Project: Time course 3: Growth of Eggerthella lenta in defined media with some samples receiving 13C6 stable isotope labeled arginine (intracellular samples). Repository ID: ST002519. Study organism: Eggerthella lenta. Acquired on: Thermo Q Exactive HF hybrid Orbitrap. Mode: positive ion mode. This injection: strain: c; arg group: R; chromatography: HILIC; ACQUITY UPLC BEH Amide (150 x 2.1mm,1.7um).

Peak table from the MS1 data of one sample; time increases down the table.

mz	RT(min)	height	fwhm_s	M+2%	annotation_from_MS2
100.076	1.05	2.1e6	2	-
145.986	1.05	2.1e6	5	-
123.964	1.05	1.2e6	4	-
264.873	1.05	1.2e6	3	-
131.962	1.05	1.1e6	3	-
147.984	1.05	8.5e5	15	-
258.207	1.05	8.2e5	2	-
460.270	1.06	8.5e7	2	5	C26H38NO6+
432.238	1.06	2.7e7	3	4
415.212	1.06	1.0e7	2	-
159.969	1.06	7.1e6	61	-
570.458	1.06	5.4e6	2	-
556.442	1.06	2.7e6	2	-
305.900	1.06	2.3e6	4	-
119.086	1.06	1.7e6	2	-
628.500	1.06	1.5e6	2	-
207.159	1.06	1.2e6	3	-
301.285	1.06	1.1e6	3	-
500.380	1.06	8.3e5	2	-
370.332	1.06	7.2e5	3	-
214.071	1.06	6.5e5	3	-
228.196	1.07	4.2e7	3	-	C13H26NO2+
273.254	1.07	1.7e7	3	-
279.093	1.07	4.6e6	2	-
614.484	1.07	4.5e6	3	-
442.338	1.07	1.2e6	3	-
211.169	1.07	1.1e6	3	-
193.159	1.07	8.8e5	2	-
240.196	1.07	7.9e5	2	-
288.181	1.07	7.5e5	3	-
404.207	1.08	2.2e6	2	-
600.469	1.08	2.0e6	2	-
387.180	1.08	1.3e6	2	-
672.526	1.08	7.5e5	2	-
144.982	1.09	3.4e7	2	-
214.180	1.09	1.0e7	3	-
259.238	1.09	4.0e6	3	-
658.511	1.09	3.1e6	2	-
332.207	1.09	2.0e6	2	-
644.495	1.09	1.9e6	2	-
384.296	1.09	1.4e6	2	-
141.959	1.10	5.6e7	2	-
219.187	1.10	6.9e6	2	-
200.165	1.10	3.8e6	2	-
309.227	1.10	2.1e6	3	-
702.537	1.10	1.6e6	2	-
245.223	1.10	1.5e6	2	-
688.521	1.10	9.6e5	2	-
746.563	1.10	7.8e5	2	-
678.473	1.10	6.6e5	3	-
251.186	1.11	1.2e7	2	-
341.280	1.11	5.7e6	2	-	CUDA (internal standard), C19H36N2O3 [M+H]+
217.191	1.11	2.7e6	2	-
296.243	1.11	2.1e6	2	-
376.233	1.11	1.7e6	2	-
326.254	1.11	1.2e6	2	-
448.338	1.11	1.2e6	2	-
744.511	1.11	1.2e6	2	-
420.260	1.11	1.2e6	2	-
722.498	1.11	1.0e6	3	-
426.325	1.11	8.5e5	2	-
135.102	1.11	7.4e5	2	-
700.485	1.11	7.3e5	3	-
441.330	1.11	6.8e5	2	-
780.541	1.11	6.8e5	2	-
372.348	1.11	6.7e5	3	-
298.347	1.11	1.5e7	2	-	C20H44N+
244.191	1.11	1.1e7	2	-	C13H26NO3+
304.300	1.11	9.1e6	2	-	C21H38N+
270.316	1.11	8.6e6	2	-
172.133	1.11	8.4e6	2	-	C9H18NO2+
332.331	1.11	8.0e6	2	-
226.180	1.11	7.6e6	2	-
113.964	1.11	6.4e6	4	-
235.191	1.11	6.3e6	2	-
256.300	1.11	6.2e6	2	-
98.512	1.11	6.1e6	2	-
326.378	1.11	4.7e6	2	-
193.144	1.11	2.6e6	2	-
216.196	1.11	2.4e6	2	-
437.374	1.11	2.3e6	2	-
289.249	1.11	1.9e6	2	-
230.248	1.11	1.7e6	1	-
109.101	1.11	1.6e6	2	-
186.149	1.11	1.5e6	3	-
388.343	1.11	1.4e6	1	-
360.363	1.11	1.3e6	2	-
766.525	1.11	1.1e6	2	-
423.359	1.11	1.1e6	2	-
155.107	1.11	1.0e6	2	-
403.135	1.11	1.0e6	3	-
381.312	1.11	1.0e6	1	-
788.538	1.11	9.5e5	2	-
386.327	1.11	9.0e5	2	-
102.091	1.11	9.0e5	3	-
810.551	1.11	8.2e5	2	-
194.118	1.11	7.9e5	2	-
352.233	1.11	7.5e5	2	-
802.553	1.11	7.3e5	2	-
95.086	1.11	7.3e5	5	-
